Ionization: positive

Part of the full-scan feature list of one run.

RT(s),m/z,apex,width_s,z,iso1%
199,302.215,9.1e0,4,-,-
199,111.023,1.9e1,13,-,-
200,113.970,5.0e1,88,-,-
200,265.163,4.9e1,4,-,-
200,155.013,1.9e1,3,-,-
200,177.061,1.0e1,3,-,-
201,261.154,4.1e1,3,-,-
201,128.957,2.7e1,10,-,-
202,114.098,3.0e1,3,-,-
202,361.119,1.0e1,3,-,-
203,190.057,5.8e1,4,-,-
203,102.097,2.6e1,12,-,-
204,568.124,5.0e1,5,-,-
204,158.969,4.8e1,35,-,-
204,259.123,2.8e1,5,-,-
204,236.096,1.3e1,3,-,-
205,147.050,3.0e1,5,-,-
206,259.117,3.8e1,8,-,-
208,115.972,9.0e0,10,-,-
211,128.960,2.7e1,8,-,-
211,754.198,2.7e1,3,-,-
211,130.973,2.6e1,16,-,-
211,344.196,1.5e1,5,-,-
211,556.229,1.1e1,3,-,-
212,201.018,1.0e1,5,-,-
212,376.171,1.2e1,2,-,-
212,116.075,1.0e1,4,-,-
213,363.121,3.4e1,3,-,-
213,342.183,2.9e1,4,-,-
214,111.988,1.0e1,3,-,-
214,162.023,1.0e1,8,-,-
215,102.094,2.5e1,4,-,-
216,597.151,1.5e1,5,-,-
216,1163.319,2.9e1,3,-,-
216,186.964,2.0e1,5,-,-
217,481.127,1.3e1,3,-,-
217,102.099,1.9e1,4,-,-
217,169.982,9.1e0,4,-,-
218,130.163,3.2e1,3,-,-
218,401.174,1.1e1,3,-,-
218,757.205,1.4e1,5,-,-
219,369.130,3.1e1,4,-,-
219,155.006,2.2e1,9,-,-
219,625.154,1.0e1,4,-,-
219,128.956,2.3e1,11,-,-
220,130.969,2.3e1,8,-,-
220,431.101,1.9e1,4,-,-
221,293.122,3.6e1,3,-,-
221,114.978,9.1e0,4,-,-
222,147.048,4.2e1,3,-,-
222,130.973,2.7e1,6,-,-
222,111.024,2.4e1,10,-,-
222,155.004,2.3e1,9,-,-
223,401.170,4.5e1,4,-,-
223,158.970,4.8e1,14,-,-
224,186.966,1.4e1,9,-,-
225,155.010,2.1e1,7,-,-
225,102.099,1.8e1,11,-,-
226,743.211,2.7e1,4,-,-
226,112.022,1.1e1,3,-,-
227,666.106,2.1e1,3,-,-
227,1217.242,1.0e1,4,-,-
228,579.143,5.7e1,4,-,-
228,608.120,4.4e1,3,-,-
228,680.072,3.9e1,3,-,-
228,318.213,2.6e1,3,-,-
228,1215.227,2.3e1,2,-,-
228,1163.311,2.1e1,2,-,-
228,598.146,1.4e1,4,-,-
228,410.058,1.3e1,3,-,-
229,556.273,1.1e1,6,-,-
230,727.221,5.2e1,4,-,-
230,177.062,2.7e1,3,-,-
230,113.968,4.2e1,11,-,-
230,102.094,2.3e1,8,-,-
230,636.115,9.1e0,5,-,-
231,473.264,3.3e1,4,-,-
231,1216.246,2.3e1,3,-,-
231,409.193,3.6e1,3,-,-
231,1215.209,3.5e1,4,-,-
231,607.614,3.3e1,4,-,-
231,338.550,2.0e1,6,-,-
231,634.563,9.1e0,4,-,-
232,407.185,4.9e1,7,-,-
232,614.160,3.4e1,4,-,-
232,592.614,1.6e1,3,-,-
232,599.613,1.1e1,3,-,-
233,587.151,3.3e1,4,-,-
233,773.239,2.9e1,4,-,-
233,548.155,2.9e1,3,-,-
233,113.971,3.1e1,4,-,-
233,215.082,2.2e1,3,-,-
233,726.101,9.1e0,3,-,-
234,637.132,1.0e1,3,-,-
235,1834.508,4.5e1,2,-,-
235,611.427,4.3e1,4,-,-
235,545.064,1.7e1,2,-,-
235,385.146,1.5e1,5,-,-
235,666.083,4.2e1,4,-,-
235,1277.238,3.3e1,3,-,-
236,633.160,5.1e1,5,1,27
236,666.100,4.6e1,5,-,-
236,754.090,2.3e1,4,-,-
236,663.086,1.6e1,5,-,-
237,659.158,2.4e1,4,-,-
237,638.133,1.1e1,5,-,-
237,787.228,5.1e1,3,-,-
237,545.036,2.0e1,3,-,-
238,349.158,2.3e1,6,-,-
238,110.024,1.0e1,14,-,-
238,552.306,3.5e1,3,-,-
238,177.061,1.7e1,4,-,-
239,155.010,2.2e1,9,-,-
240,158.967,4.1e1,4,-,-
240,207.149,2.5e1,2,-,-
240,632.638,2.1e1,3,-,-
240,339.088,1.5e1,3,-,-
241,371.211,3.2e1,3,-,-
241,443.146,2.5e1,3,-,-
241,637.317,8.8e0,4,-,-
242,660.824,3.7e1,4,-,-
243,432.291,2.6e1,4,-,-
243,185.983,1.6e1,4,-,-
243,435.281,9.9e0,2,-,-
243,452.236,5.1e1,3,-,-
244,128.959,2.3e1,13,-,-
245,293.077,4.8e1,2,-,-
246,102.093,2.5e1,7,-,-
246,612.183,5.3e1,4,-,-
246,643.162,1.5e1,7,-,-
246,937.314,1.3e1,3,-,-
247,169.058,3.3e1,2,-,-
247,481.111,4.5e1,3,-,-
247,757.218,2.1e1,5,-,-
249,619.082,3.5e1,4,-,-
249,603.122,3.0e1,4,-,-
250,610.279,5.4e1,7,-,-
250,587.146,4.9e1,4,-,-
250,1151.302,2.3e1,3,-,-
250,330.558,2.2e1,3,-,-
250,310.047,1.5e1,3,-,-
251,181.052,5.7e1,4,-,-
251,659.102,9.1e0,5,-,-
251,177.119,2.0e1,6,-,-
251,932.157,1.2e1,4,-,-
251,502.274,9.1e0,4,-,-
252,159.107,5.2e1,2,-,-
252,111.024,2.4e1,10,-,-
252,102.097,1.6e1,5,-,-
252,448.104,1.4e1,5,-,-
252,110.028,1.0e1,2,-,-
253,634.239,5.5e1,4,-,-
253,177.061,2.9e1,3,-,-
253,128.955,2.6e1,9,-,-
253,186.959,1.4e1,6,-,-
253,201.012,1.3e1,8,-,-
254,113.967,4.3e1,6,-,-
254,155.005,2.3e1,4,-,-
254,463.139,3.3e1,3,-,-
255,168.072,3.4e1,4,-,-
256,600.089,3.0e1,4,-,-
257,1836.438,5.1e1,3,1,118
257,1211.316,4.3e1,5,-,-
257,614.639,1.0e1,4,-,-
257,627.159,9.1e0,4,-,-
257,533.189,9.1e0,4,-,-
257,1190.334,5.6e1,3,1,50
257,594.170,3.6e1,5,-,-
258,1227.302,2.1e1,4,-,-
258,738.102,1.9e1,5,-,-
258,918.405,1.5e1,7,-,-
258,636.254,4.8e1,3,-,-
258,130.971,1.1e1,4,-,-
259,647.100,1.4e1,4,-,-
259,787.241,3.6e1,3,-,-
259,582.157,1.2e1,4,-,-
259,169.986,9.1e0,4,-,-
260,666.206,3.0e1,3,-,-
260,155.008,1.8e1,3,-,-
260,339.083,4.0e1,5,-,-
260,611.179,3.6e1,7,-,-
261,815.242,4.9e1,3,-,-
261,128.956,2.9e1,8,-,-
261,111.022,2.7e1,6,-,-
261,130.969,1.9e1,5,-,-
261,186.965,1.7e1,4,-,-
261,110.020,1.0e1,4,-,-
262,102.097,2.8e1,8,-,-
262,609.314,1.6e1,4,-,-
262,536.242,4.0e1,4,-,-
262,147.050,1.6e1,3,-,-
262,679.375,1.4e1,3,-,-
263,105.039,5.5e1,2,-,-
263,755.200,5.3e1,3,-,-
263,355.119,3.1e1,3,-,-
263,202.097,5.6e1,3,1,17
264,1381.390,5.6e1,3,-,-
264,316.240,1.5e1,2,-,-
265,1250.356,4.9e1,4,-,-
265,791.240,4.7e1,4,-,-
